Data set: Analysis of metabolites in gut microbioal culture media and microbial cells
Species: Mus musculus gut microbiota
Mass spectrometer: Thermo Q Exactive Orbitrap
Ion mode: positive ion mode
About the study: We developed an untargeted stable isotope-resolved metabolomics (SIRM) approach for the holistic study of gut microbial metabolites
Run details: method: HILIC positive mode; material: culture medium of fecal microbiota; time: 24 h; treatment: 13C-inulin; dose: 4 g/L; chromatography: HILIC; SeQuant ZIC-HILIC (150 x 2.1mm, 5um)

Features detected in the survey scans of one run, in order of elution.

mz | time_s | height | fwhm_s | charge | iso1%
318.1656 | 468 | 1.0e6 | 24 | - | -
190.0709 | 468 | 7.0e5 | 17 | - | -
156.1494 | 468 | 6.8e5 | 36 | - | -
434.0459 | 468 | 6.8e5 | 19 | - | -
244.2016 | 469 | 1.4e6 | 23 | - | -
159.1128 | 469 | 7.8e5 | 34 | - | -
176.0917 | 471 | 3.1e6 | 30 | - | -
374.1661 | 471 | 1.7e6 | 11 | - | -
251.1500 | 471 | 1.7e6 | 13 | - | -
155.0927 | 471 | 1.2e6 | 11 | - | -
215.1217 | 471 | 9.8e5 | 17 | - | -
249.2183 | 471 | 8.2e5 | 24 | - | -
331.2081 | 471 | 7.0e5 | 16 | - | -
405.1430 | 471 | 6.6e5 | 14 | - | -
118.1228 | 472 | 6.5e6 | 21 | 1 | 8
285.1284 | 472 | 2.8e6 | 17 | - | -
248.2151 | 472 | 2.2e6 | 23 | - | -
145.0971 | 472 | 1.6e6 | 24 | - | -
248.1236 | 472 | 1.4e6 | 29 | - | -
294.1177 | 472 | 1.3e6 | 17 | - | -
245.0766 | 472 | 1.3e6 | 16 | - | -
247.2116 | 472 | 1.2e6 | 26 | - | -
304.0247 | 472 | 1.1e6 | 13 | - | -
274.0141 | 472 | 1.0e6 | 14 | - | -
168.1131 | 472 | 8.8e5 | 26 | - | -
425.2319 | 472 | 6.8e5 | 9 | - | -
339.0672 | 472 | 6.4e5 | 7 | - | -
272.0074 | 472 | 6.3e5 | 37 | - | -
284.1249 | 474 | 8.1e5 | 21 | - | -
298.0505 | 474 | 7.7e5 | 16 | - | -
302.0180 | 474 | 7.4e5 | 13 | - | -
213.0893 | 474 | 7.2e5 | 17 | - | -
324.1296 | 475 | 3.6e6 | 11 | - | -
246.2083 | 475 | 3.3e6 | 23 | - | -
191.1024 | 475 | 2.3e6 | 39 | - | -
417.1762 | 475 | 2.3e6 | 14 | 1 | 24
238.0705 | 475 | 1.9e6 | 21 | - | -
261.1441 | 475 | 1.8e6 | 26 | - | -
270.0371 | 475 | 1.0e6 | 11 | - | -
179.0370 | 475 | 8.2e5 | 23 | - | -
272.1348 | 475 | 7.5e5 | 9 | - | -
175.0713 | 476 | 6.5e6 | 13 | - | -
158.0447 | 476 | 3.3e6 | 16 | - | -
301.1501 | 476 | 2.8e6 | 19 | - | -
300.0024 | 476 | 2.7e6 | 13 | 1 | 17
281.9919 | 476 | 2.4e6 | 13 | - | -
118.0605 | 476 | 2.3e6 | 16 | - | -
227.1323 | 476 | 1.9e6 | 16 | - | -
247.0744 | 476 | 1.6e6 | 21 | - | -
152.0705 | 476 | 1.5e6 | 20 | - | -
278.1341 | 476 | 1.5e6 | 13 | - | -
317.0280 | 476 | 1.4e6 | 19 | - | -
249.0812 | 476 | 1.1e6 | 14 | - | -
271.0404 | 476 | 1.1e6 | 11 | - | -
157.0607 | 476 | 1.0e6 | 24 | - | -
264.0998 | 476 | 9.5e5 | 19 | - | -
228.1159 | 476 | 9.2e5 | 13 | - | -
192.1227 | 476 | 8.4e5 | 17 | - | -
84.0450 | 476 | 7.4e5 | 17 | - | -
342.1105 | 476 | 7.4e5 | 13 | - | -
376.1635 | 476 | 6.5e5 | 11 | - | -
162.0218 | 476 | 6.5e5 | 14 | - | -
446.2423 | 476 | 6.4e5 | 10 | - | -
394.1269 | 476 | 6.3e5 | 17 | - | -
136.0709 | 478 | 3.1e6 | 14 | - | -
302.0090 | 478 | 2.7e6 | 11 | - | -
137.0742 | 478 | 2.6e6 | 14 | - | -
92.0622 | 478 | 2.3e6 | 16 | - | -
119.0638 | 478 | 2.1e6 | 16 | - | -
548.2952 | 478 | 1.8e6 | 11 | - | -
255.1092 | 478 | 1.2e6 | 17 | - | -
129.0660 | 478 | 1.2e6 | 17 | - | -
93.0655 | 478 | 1.1e6 | 19 | - | -
419.2133 | 478 | 8.8e5 | 14 | - | -
547.2916 | 478 | 8.5e5 | 11 | - | -
314.0460 | 478 | 8.4e5 | 19 | - | -
405.0722 | 478 | 7.4e5 | 11 | - | -
234.1083 | 478 | 6.9e5 | 16 | - | -
199.0712 | 479 | 1.3e6 | 27 | - | -
351.0673 | 479 | 1.2e6 | 11 | - | -
102.0554 | 479 | 1.1e6 | 43 | - | -
455.2242 | 479 | 8.5e5 | 16 | - | -
385.0548 | 479 | 8.3e5 | 10 | - | -
361.9950 | 479 | 6.8e5 | 10 | - | -
333.0228 | 481 | 6.8e6 | 13 | - | -
258.1081 | 481 | 3.2e6 | 11 | 1 | 17
436.0861 | 481 | 2.0e6 | 13 | 1 | 47
163.0712 | 481 | 1.9e6 | 13 | - | -
332.0192 | 481 | 1.8e6 | 10 | - | -
330.0128 | 481 | 1.8e6 | 11 | - | -
288.0353 | 481 | 1.8e6 | 14 | - | -
177.9989 | 481 | 1.1e6 | 13 | - | -
439.0962 | 481 | 9.9e5 | 11 | - | -
435.0828 | 481 | 9.3e5 | 10 | - | -
335.0186 | 481 | 9.2e5 | 14 | - | -
241.0815 | 481 | 8.7e5 | 10 | - | -
307.0953 | 481 | 8.2e5 | 29 | - | -
293.1263 | 481 | 8.0e5 | 19 | - | -
360.2123 | 481 | 7.5e5 | 11 | - | -
474.2186 | 481 | 7.2e5 | 14 | - | -
